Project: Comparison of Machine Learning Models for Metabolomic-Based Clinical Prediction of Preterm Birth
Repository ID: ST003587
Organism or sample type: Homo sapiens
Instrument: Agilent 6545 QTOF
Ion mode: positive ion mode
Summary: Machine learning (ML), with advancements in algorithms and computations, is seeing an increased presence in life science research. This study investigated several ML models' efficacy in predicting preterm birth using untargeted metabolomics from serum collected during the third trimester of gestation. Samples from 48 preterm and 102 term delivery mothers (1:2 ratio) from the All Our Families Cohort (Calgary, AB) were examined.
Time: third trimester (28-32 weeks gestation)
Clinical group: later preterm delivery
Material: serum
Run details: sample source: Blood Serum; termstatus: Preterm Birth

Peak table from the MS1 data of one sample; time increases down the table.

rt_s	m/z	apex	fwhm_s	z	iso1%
494	92.503	3.6e2	7	-	-
494	219.135	9.4e2	5	-	-
494	127.072	4.4e2	21	-	-
495	213.148	1.0e3	4	-	-
495	275.122	8.8e2	3	-	-
495	253.140	1.5e3	4	-	-
495	608.373	5.9e2	10	-	-
495	564.848	4.4e2	12	-	-
495	586.360	5.9e2	10	2	75
495	405.188	5.3e2	4	-	-
495	103.955	3.6e2	11	-	-
496	155.570	8.6e2	4	-	-
496	258.278	4.0e2	4	-	-
496	343.207	4.7e2	5	-	-
496	425.135	4.1e2	3	-	-
496	387.179	4.7e2	3	-	-
496	239.126	3.9e2	2	-	-
497	542.333	7.5e2	11	2	75
497	291.205	4.2e2	2	-	-
497	564.347	7.0e2	12	-	-
497	269.207	4.0e2	3	-	-
497	352.218	3.6e2	2	-	-
498	303.215	1.2e3	3	-	-
498	285.206	1.5e3	3	-	-
498	191.599	6.5e2	4	-	-
498	259.130	6.0e2	9	-	-
498	171.086	5.8e2	3	-	-
498	347.179	5.0e2	4	-	-
498	224.604	3.4e2	3	-	-
499	184.003	4.4e2	134	-	-
499	520.822	4.8e2	12	-	-
499	396.240	4.5e2	11	-	-
499	418.252	3.6e2	8	-	-
500	253.177	6.8e2	7	-	-
500	498.307	7.9e2	12	-	-
500	126.075	3.7e2	3	-	-
500	105.562	3.5e2	2	-	-
500	520.321	9.4e2	10	-	-
500	158.002	3.4e2	8	-	-
501	305.208	4.2e2	6	-	-
501	254.120	1.3e3	4	-	-
502	374.226	4.1e2	12	-	-
502	681.436	3.9e2	16	-	-
502	111.020	3.3e2	8	-	-
502	64.016	3.5e2	4	-	-
502	498.810	4.9e2	10	-	-
503	224.604	1.4e3	3	-	-
503	279.192	7.6e2	9	-	-
503	637.408	6.8e2	19	-	-
503	311.145	6.4e2	8	-	-
503	459.195	4.7e2	3	-	-
503	470.168	4.5e2	3	-	-
503	476.185	7.5e2	4	-	-
503	407.181	6.5e2	2	-	-
503	221.116	4.2e2	3	-	-
503	386.252	2.0e3	3	1	27
503	453.178	5.7e2	4	-	-
503	233.589	4.7e2	2	-	-
503	255.156	3.5e2	3	-	-
504	262.143	9.1e2	3	-	-
504	275.161	8.9e2	12	-	-
504	374.163	8.4e2	4	-	-
504	265.149	4.3e2	3	-	-
504	225.106	3.9e2	3	-	-
504	57.069	3.8e2	3	-	-
504	187.585	3.8e2	3	-	-
504	476.796	3.7e2	10	-	-
504	339.153	1.1e3	4	-	-
504	414.299	9.0e2	3	-	-
504	244.638	6.3e2	2	-	-
504	432.309	6.0e2	4	-	-
504	208.099	5.5e2	3	-	-
504	178.581	1.5e3	4	-	-
504	531.218	1.1e3	3	1	26
504	367.171	7.9e2	4	-	-
504	199.093	7.5e2	4	-	-
504	309.166	4.0e2	10	-	-
505	307.048	9.8e2	4	-	-
505	476.294	7.7e2	11	-	-
505	172.052	5.0e2	3	-	-
505	137.523	4.7e2	4	-	-
505	347.182	4.4e2	3	-	-
505	463.231	4.3e2	2	-	-
505	467.166	1.4e3	3	-	-
505	233.152	5.5e2	4	-	-
505	324.038	4.2e2	3	-	-
505	269.172	6.5e2	5	-	-
505	454.281	6.1e2	11	2	46
505	93.988	4.5e2	3	-	-
505	114.502	3.3e2	4	-	-
506	593.385	1.0e3	11	1	29
506	251.127	1.1e3	4	-	-
506	209.117	7.4e2	4	-	-
507	549.359	1.5e3	13	1	29
507	174.560	5.5e2	4	-	-
507	445.198	5.2e2	13	-	-
507	506.336	4.9e2	12	-	-
508	437.192	8.2e2	3	-	-
508	439.229	7.0e2	5	-	-
508	177.007	3.9e2	8	-	-
